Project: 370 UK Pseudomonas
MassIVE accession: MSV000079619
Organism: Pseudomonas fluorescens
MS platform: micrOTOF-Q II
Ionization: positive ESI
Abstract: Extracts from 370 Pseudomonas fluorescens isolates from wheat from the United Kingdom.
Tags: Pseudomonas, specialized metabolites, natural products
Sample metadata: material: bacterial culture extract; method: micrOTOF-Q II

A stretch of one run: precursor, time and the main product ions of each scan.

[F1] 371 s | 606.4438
abundant (>50%): m/z 322.168
less abundant (10-50%): m/z 276.162 / 304.157 / 323.173 / 434.293 / 435.298 / 546.412
low abundance (<10%): m/z 217.124 / 258.152 / 262.146 / 277.164 / 305.156 / 324.177 / 388.282 / 416.278 / 547.417 / 604.344

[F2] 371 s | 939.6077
abundant (>50%): m/z 939.600
low abundance (<10%): m/z 219.176 / 661.411 / 662.410 / 935.598

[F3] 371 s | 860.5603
abundant (>50%): m/z 860.552
less abundant (10-50%): m/z 314.178 / 415.178 / 471.241 / 472.244 / 527.302 / 528.303 / 563.226 / 581.238 / 800.535 / 858.540
low abundance (<10%): m/z 332.190 / 342.174 / 360.184 / 378.195 / 416.181 / 619.291 / 675.354 / 731.418 / 740.513 / 741.498 / 801.529

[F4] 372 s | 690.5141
abundant (>50%): m/z 251.093 / 519.292 / 549.486 / 631.420 / 688.481
less abundant (10-50%): m/z 189.088 / 205.087 / 223.100 / 233.081 / 252.098 / 269.105 / 325.167 / 347.149 / 407.170 / 464.222 / 520.305 / 550.490 / 551.502 / 576.349 / 579.311 / 632.433 / 687.468

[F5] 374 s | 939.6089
abundant (>50%): m/z 939.597
low abundance (<10%): m/z 219.175 / 661.398 / 662.409 / 663.419 / 935.595 / 936.271 / 936.616 / 937.589

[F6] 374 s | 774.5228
abundant (>50%): m/z 774.514
less abundant (10-50%): m/z 714.493 / 772.496
low abundance (<10%): m/z 260.167 / 270.151 / 277.110 / 288.161 / 289.164 / 306.173 / 316.158 / 334.168 / 352.179 / 542.348 / 543.354 / 600.349 / 602.367 / 603.375 / 654.476 / 655.478 / 662.388 / 712.481 / 715.494

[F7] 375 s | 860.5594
abundant (>50%): m/z 860.552
less abundant (10-50%): m/z 314.178 / 360.183 / 800.531 / 856.580 / 858.530
low abundance (<10%): m/z 286.180 / 315.185 / 332.185 / 342.184 / 358.170 / 378.186 / 379.199 / 628.388 / 688.403 / 691.433 / 740.517 / 741.513 / 799.539 / 801.538

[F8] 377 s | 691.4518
abundant (>50%): m/z 688.475 / 689.480
less abundant (10-50%): m/z 205.086 / 233.082 / 251.093 / 269.104 / 325.169 / 459.270 / 516.328 / 519.293 / 628.454 / 631.419 / 632.430
low abundance (<10%): m/z 223.096 / 308.150 / 347.148 / 404.209 / 517.333 / 549.488 / 571.397 / 579.312 / 629.459

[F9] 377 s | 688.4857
abundant (>50%): m/z 688.475
less abundant (10-50%): m/z 251.093 / 516.329 / 628.455 / 686.460
low abundance (<10%): m/z 205.086 / 233.082 / 244.135 / 262.148 / 269.104 / 308.151 / 347.147 / 404.203 / 459.272 / 517.333 / 519.294 / 549.488 / 574.333 / 576.359 / 629.455 / 631.418 / 632.430

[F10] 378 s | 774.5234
abundant (>50%): m/z 774.513
less abundant (10-50%): m/z 714.489 / 772.501
low abundance (<10%): m/z 242.152 / 259.097 / 270.147 / 277.108 / 288.163 / 295.121 / 316.153 / 334.166 / 352.174 / 542.345 / 600.356 / 602.366 / 603.369 / 605.403 / 606.405 / 654.467 / 712.476 / 715.494 / 770.536

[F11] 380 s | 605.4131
abundant (>50%): m/z 225.076 / 545.379 / 602.438 / 603.440
less abundant (10-50%): m/z 207.065 / 321.133 / 433.257 / 434.259 / 490.311 / 493.276 / 494.280 / 546.383
low abundance (<10%): m/z 161.056 / 179.068 / 189.054 / 197.079 / 226.079 / 281.138 / 299.150 / 489.315 / 491.316 / 547.386

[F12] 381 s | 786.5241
abundant (>50%): m/z 786.514
low abundance (<10%): m/z 254.155 / 272.164 / 282.150 / 300.161 / 301.164 / 318.172 / 328.155 / 346.165 / 347.167 / 364.174 / 442.221 / 554.346 / 555.353 / 614.367 / 615.370 / 666.466 / 667.466 / 674.384 / 726.490 / 727.503 / 728.506

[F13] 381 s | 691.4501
abundant (>50%): m/z 688.474 / 689.478
less abundant (10-50%): m/z 251.093 / 252.096 / 549.485 / 628.452 / 631.419 / 632.444
low abundance (<10%): m/z 205.086 / 233.080 / 269.102 / 308.151 / 408.194 / 459.270 / 516.326 / 519.295 / 520.323 / 550.495 / 551.498 / 576.350 / 610.467 / 633.444

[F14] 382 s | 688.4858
abundant (>50%): m/z 686.459
less abundant (10-50%): m/z 233.083 / 251.094 / 514.315 / 516.329 / 549.487 / 626.442 / 628.453 / 629.458 / 631.412
low abundance (<10%): m/z 262.146 / 308.157 / 402.192 / 404.210 / 405.204 / 515.313 / 520.367 / 521.363 / 574.330 / 576.340 / 632.438 / 685.461

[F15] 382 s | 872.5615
abundant (>50%): m/z 326.175 / 372.180 / 390.191 / 640.380 / 812.529 / 813.556 / 814.559
less abundant (10-50%): m/z 308.165 / 321.187 / 327.178 / 336.161 / 344.189 / 345.184 / 354.174 / 423.246 / 507.309 / 619.423 / 641.401 / 734.468 / 752.502 / 753.521 / 791.569

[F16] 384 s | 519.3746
abundant (>50%): m/z 407.241
less abundant (10-50%): m/z 408.246
low abundance (<10%): m/z 295.117

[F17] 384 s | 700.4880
abundant (>50%): m/z 320.151 / 528.329 / 640.454
less abundant (10-50%): m/z 246.151 / 256.137 / 274.145 / 292.154 / 302.139 / 321.154 / 416.205 / 417.209 / 445.255 / 476.223 / 529.332 / 588.351 / 589.354 / 641.455
low abundance (<10%): m/z 228.138 / 257.135 / 303.142 / 530.339 / 642.460

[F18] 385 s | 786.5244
abundant (>50%): m/z 300.161 / 346.165 / 726.493 / 727.508
less abundant (10-50%): m/z 254.155 / 272.166 / 282.150 / 291.158 / 301.151 / 328.157 / 347.169 / 364.179 / 519.365 / 545.355 / 554.348 / 614.373 / 615.384 / 666.477 / 674.386 / 675.407 / 705.542 / 728.517

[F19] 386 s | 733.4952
abundant (>50%): m/z 561.341 / 562.342 / 673.469 / 731.535
less abundant (10-50%): m/z 279.087 / 449.218 / 509.239 / 519.362 / 520.383 / 563.500 / 591.525 / 621.361 / 622.370 / 669.431 / 674.468 / 730.524

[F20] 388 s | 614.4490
abundant (>50%): m/z 502.312
less abundant (10-50%): m/z 390.189 / 391.192 / 503.316 / 573.306
low abundance (<10%): m/z 316.121 / 372.178 / 504.316 / 558.377 / 574.312

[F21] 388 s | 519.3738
abundant (>50%): m/z 407.237
less abundant (10-50%): m/z 295.112 / 408.248 / 517.383

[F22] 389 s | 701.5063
abundant (>50%): m/z 701.499
less abundant (10-50%): m/z 320.156 / 459.316
low abundance (<10%): m/z 256.135 / 274.145 / 302.145 / 321.161 / 347.193 / 375.192 / 376.198 / 416.203 / 431.258 / 432.246 / 460.320 / 477.254 / 487.319 / 488.305 / 528.328 / 589.383 / 590.370 / 640.451 / 669.460

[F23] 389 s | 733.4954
abundant (>50%): m/z 561.337 / 673.466 / 730.520 / 731.529
less abundant (10-50%): m/z 233.079 / 279.091 / 431.194 / 449.212 / 491.222 / 509.230 / 562.339 / 618.400 / 619.396 / 621.359 / 622.364 / 669.434 / 674.467 / 675.463

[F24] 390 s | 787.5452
abundant (>50%): m/z 787.539
less abundant (10-50%): m/z 727.516
low abundance (<10%): m/z 277.154 / 300.150 / 305.153 / 346.160 / 545.357 / 675.425 / 676.419 / 705.534 / 706.540 / 728.518

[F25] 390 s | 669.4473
abundant (>50%): m/z 669.457
low abundance (<10%): m/z 427.172 / 533.380 / 557.305 / 666.472 / 667.472

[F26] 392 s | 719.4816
abundant (>50%): m/z 607.345
less abundant (10-50%): m/z 267.087 / 575.508 / 577.521 / 609.357 / 658.457 / 661.464 / 716.484

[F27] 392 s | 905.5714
abundant (>50%): m/z 902.593 / 903.595 / 905.560
less abundant (10-50%): m/z 285.113 / 303.126 / 331.119 / 349.132 / 406.187 / 730.452 / 842.575 / 843.571 / 845.545
low abundance (<10%): m/z 257.120 / 275.133 / 296.165 / 313.105 / 360.180 / 367.144 / 388.168 / 785.516 / 846.542 / 901.590

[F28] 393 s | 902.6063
abundant (>50%): m/z 902.594
less abundant (10-50%): m/z 349.130 / 842.570 / 843.578 / 899.592 / 900.587
low abundance (<10%): m/z 296.164 / 303.122 / 314.168 / 324.158 / 331.116 / 342.169 / 360.181 / 370.166 / 388.176 / 406.193 / 407.192 / 670.420 / 730.445 / 782.557 / 845.537 / 846.551

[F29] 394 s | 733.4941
abundant (>50%): m/z 492.325 / 733.483
less abundant (10-50%): m/z 370.237 / 465.246 / 510.264 / 562.363 / 622.385 / 623.393 / 731.504

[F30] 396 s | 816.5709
abundant (>50%): m/z 816.560
less abundant (10-50%): m/z 259.101 / 305.108 / 323.114 / 644.413 / 756.537 / 759.500 / 813.559 / 814.551
low abundance (<10%): m/z 277.110 / 287.094 / 293.174 / 362.159 / 587.356 / 645.417 / 647.371 / 699.471 / 700.480 / 704.433 / 754.532 / 757.547 / 760.505

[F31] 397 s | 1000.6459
abundant (>50%): m/z 398.203 / 416.209 / 426.191 / 444.201 / 940.611 / 941.624 / 942.636
less abundant (10-50%): m/z 334.187 / 352.192 / 358.204 / 362.171 / 370.201 / 380.183 / 381.179 / 427.204 / 822.548 / 828.489 / 880.583 / 881.619 / 882.615 / 997.664 / 998.669

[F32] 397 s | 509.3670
abundant (>50%): m/z 397.238
less abundant (10-50%): m/z 398.243

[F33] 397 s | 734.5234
abundant (>50%): m/z 279.090 / 509.244 / 561.340 / 621.361 / 622.371 / 673.463 / 731.518
less abundant (10-50%): m/z 235.098 / 280.091 / 297.098 / 353.160 / 449.212 / 492.331 / 510.251 / 562.345 / 565.298 / 618.397 / 623.384 / 674.472 / 675.471 / 730.515 / 732.515

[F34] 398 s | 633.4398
abundant (>50%): m/z 633.434
less abundant (10-50%): m/z 521.314 / 523.320
low abundance (<10%): m/z 409.183 / 411.194 / 522.312 / 524.326 / 631.473

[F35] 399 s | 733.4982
abundant (>50%): m/z 279.088 / 561.339 / 673.466 / 730.521 / 731.521
less abundant (10-50%): m/z 233.079 / 235.096 / 251.094 / 261.078 / 280.089 / 297.099 / 353.160 / 449.213 / 505.275 / 506.274 / 562.342 / 617.402 / 618.400 / 621.362 / 622.374 / 674.466 / 675.474

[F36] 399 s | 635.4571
abundant (>50%): m/z 633.438
less abundant (10-50%): m/z 409.184 / 521.307 / 523.319
low abundance (<10%): m/z 353.232 / 411.206 / 522.320 / 524.326

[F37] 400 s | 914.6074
abundant (>50%): m/z 914.597
less abundant (10-50%): m/z 354.168 / 378.189 / 854.578
low abundance (<10%): m/z 326.174 / 332.187 / 336.162 / 355.171 / 360.182 / 372.180 / 382.162 / 400.179 / 418.186 / 742.444 / 743.462 / 744.463 / 794.556 / 796.567 / 855.580 / 856.592 / 911.632 / 912.632

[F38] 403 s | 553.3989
abundant (>50%): m/z 313.184
less abundant (10-50%): m/z 314.186 / 553.391
low abundance (<10%): m/z 263.200 / 315.182

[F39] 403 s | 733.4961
abundant (>50%): m/z 279.087 / 730.521 / 731.525
less abundant (10-50%): m/z 233.081 / 239.090 / 251.093 / 261.077 / 280.091 / 294.132 / 297.097 / 353.159 / 391.281 / 449.213 / 477.317 / 561.344 / 562.341 / 673.464 / 674.459
low abundance (<10%): m/z 215.070 / 221.082 / 289.142 / 618.400

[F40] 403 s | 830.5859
abundant (>50%): m/z 828.557
less abundant (10-50%): m/z 270.149 / 288.156 / 295.121 / 306.170 / 334.165 / 656.410 / 658.430 / 768.535 / 770.551 / 771.553
low abundance (<10%): m/z 260.167 / 277.108 / 316.154 / 352.174 / 486.277 / 598.412 / 657.411 / 659.432 / 710.536 / 718.449 / 769.536

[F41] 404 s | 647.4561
abundant (>50%): m/z 647.448
less abundant (10-50%): m/z 535.326
low abundance (<10%): m/z 211.054 / 286.145 / 304.154 / 322.167 / 350.157 / 360.214 / 378.230 / 406.224 / 423.200 / 434.290 / 462.276 / 536.334 / 645.498

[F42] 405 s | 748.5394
abundant (>50%): m/z 251.093 / 745.539
less abundant (10-50%): m/z 233.080 / 252.094 / 403.205 / 463.226 / 464.242 / 520.284 / 575.352 / 576.370 / 633.410 / 635.377 / 687.475 / 688.476 / 744.535 / 746.536

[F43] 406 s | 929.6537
abundant (>50%): m/z 326.173 / 344.184 / 372.181 / 390.195 / 868.589 / 869.604 / 870.618
less abundant (10-50%): m/z 280.171 / 308.163 / 354.168 / 696.450 / 697.453 / 756.475 / 757.490 / 925.650 / 927.624

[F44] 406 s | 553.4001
abundant (>50%): m/z 313.181
less abundant (10-50%): m/z 314.183
low abundance (<10%): m/z 263.198 / 315.179

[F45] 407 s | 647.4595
abundant (>50%): m/z 535.321
less abundant (10-50%): m/z 213.073 / 286.147 / 423.196 / 424.201 / 477.315 / 536.323 / 537.334 / 589.440
low abundance (<10%): m/z 195.067 / 304.154 / 365.196 / 378.223 / 425.217 / 461.257 / 479.254 / 490.347 / 518.343 / 538.339 / 590.439 / 644.486 / 645.495

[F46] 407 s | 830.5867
abundant (>50%): m/z 828.554
less abundant (10-50%): m/z 242.157 / 270.149 / 277.106 / 278.112 / 288.157 / 295.119 / 334.165 / 352.179 / 477.312 / 486.283 / 598.407 / 656.409 / 658.416 / 659.431 / 710.524 / 718.448 / 768.527 / 770.548 / 771.556 / 826.593 / 827.596

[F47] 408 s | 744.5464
abundant (>50%): m/z 251.092 / 269.102 / 687.475 / 742.517
less abundant (10-50%): m/z 205.085 / 223.096 / 233.080 / 308.148 / 403.206 / 460.261 / 463.225 / 515.332 / 572.388 / 573.389 / 575.350 / 627.454 / 630.395 / 632.407 / 635.369 / 684.511 / 685.517 / 688.482

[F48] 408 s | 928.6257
abundant (>50%): m/z 326.175 / 344.187 / 372.179 / 390.189 / 868.586 / 869.596
less abundant (10-50%): m/z 298.185 / 299.165 / 308.167 / 327.178 / 345.188 / 354.171 / 355.170 / 391.196 / 408.204 / 696.440 / 697.441 / 756.456 / 808.571 / 809.566 / 870.609 / 926.630

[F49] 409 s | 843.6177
abundant (>50%): m/z 300.157 / 318.169 / 346.164 / 364.176 / 670.423 / 782.549
less abundant (10-50%): m/z 254.151 / 272.166 / 282.150 / 319.165 / 328.154 / 347.167 / 498.278 / 558.296 / 610.402 / 611.401 / 722.534 / 730.438 / 732.458 / 783.556 / 839.601 / 840.614

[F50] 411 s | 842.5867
abundant (>50%): m/z 300.162 / 318.172 / 346.165 / 610.406 / 670.428 / 782.550
less abundant (10-50%): m/z 254.156 / 272.164 / 282.148 / 328.155 / 329.157 / 347.166 / 364.174 / 498.281 / 558.301 / 611.411 / 671.430 / 722.532 / 723.536 / 730.445 / 783.555 / 784.557

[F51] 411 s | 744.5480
abundant (>50%): m/z 251.093 / 572.390 / 742.523
less abundant (10-50%): m/z 233.084 / 244.135 / 269.104 / 308.149 / 460.269 / 463.231 / 489.319 / 515.333 / 518.273 / 520.286 / 570.376 / 573.393 / 575.354 / 630.401 / 632.411 / 633.415 / 684.514 / 685.515 / 687.483

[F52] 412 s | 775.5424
abundant (>50%): m/z 663.402
less abundant (10-50%): m/z 533.273 / 534.278 / 551.280 / 589.333 / 645.393 / 664.409
low abundance (<10%): m/z 552.281

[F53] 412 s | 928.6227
abundant (>50%): m/z 869.614
less abundant (10-50%): m/z 303.171 / 308.163 / 321.180 / 322.182 / 326.178 / 336.156 / 344.182 / 349.181 / 354.173 / 372.183 / 373.183 / 390.188 / 479.311 / 563.361 / 696.447 / 757.493 / 808.557 / 809.595 / 868.580 / 870.617 / 925.628

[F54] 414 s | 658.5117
abundant (>50%): m/z 225.076 / 489.318 / 549.337 / 601.442
less abundant (10-50%): m/z 207.064 / 377.196 / 434.251 / 437.214 / 490.319 / 546.375 / 547.378 / 550.342 / 602.445 / 656.483
low abundance (<10%): m/z 161.058 / 179.070 / 189.052 / 226.079 / 243.088 / 265.072 / 435.251 / 544.358

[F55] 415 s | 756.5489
abundant (>50%): m/z 756.539
less abundant (10-50%): m/z 320.150 / 584.390
low abundance (<10%): m/z 228.135 / 246.150 / 256.135 / 274.144 / 292.158 / 293.154 / 302.138 / 317.174 / 321.155 / 360.145 / 472.266 / 473.268 / 532.287 / 585.395 / 644.410 / 645.412 / 696.513 / 697.524 / 698.522

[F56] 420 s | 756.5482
abundant (>50%): m/z 274.144 / 320.150 / 472.260 / 584.390 / 644.406 / 696.515
less abundant (10-50%): m/z 256.128 / 302.139 / 321.147 / 360.142 / 473.264 / 532.284 / 533.285 / 585.397 / 645.416 / 697.518

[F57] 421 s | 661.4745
abundant (>50%): m/z 225.076 / 377.203 / 489.310 / 549.338 / 601.441 / 602.444 / 658.504 / 659.486
less abundant (10-50%): m/z 546.383

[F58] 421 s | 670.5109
abundant (>50%): m/z 446.248 / 558.374
less abundant (10-50%): m/z 334.125 / 428.234 / 447.255 / 559.375
low abundance (<10%): m/z 316.116 / 560.380

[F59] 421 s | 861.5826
abundant (>50%): m/z 689.425 / 801.540 / 858.603
less abundant (10-50%): m/z 247.094 / 287.092 / 293.112 / 305.103 / 311.115 / 333.090 / 351.110 / 477.261 / 691.426 / 692.438 / 745.495 / 749.444 / 751.461 / 765.499 / 802.547 / 803.561 / 847.585 / 857.599 / 859.618

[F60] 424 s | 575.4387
abundant (>50%): m/z 463.303
less abundant (10-50%): m/z 351.178 / 464.305
low abundance (<10%): m/z 465.309

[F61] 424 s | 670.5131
abundant (>50%): m/z 446.250 / 558.374
less abundant (10-50%): m/z 334.127 / 428.240 / 447.254 / 559.379 / 560.372
low abundance (<10%): m/z 316.110 / 448.260

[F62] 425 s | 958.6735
abundant (>50%): m/z 349.131 / 956.644
less abundant (10-50%): m/z 257.119 / 285.112 / 303.124 / 321.138 / 324.160 / 331.117 / 342.177 / 360.179 / 367.142 / 370.165 / 388.176 / 406.185 / 726.487 / 729.451 / 786.505 / 838.617 / 898.634 / 899.628 / 901.604 / 902.602

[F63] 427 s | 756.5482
abundant (>50%): m/z 431.249 / 432.241 / 515.381 / 645.443
less abundant (10-50%): m/z 195.002 / 544.355 / 563.512 / 646.449
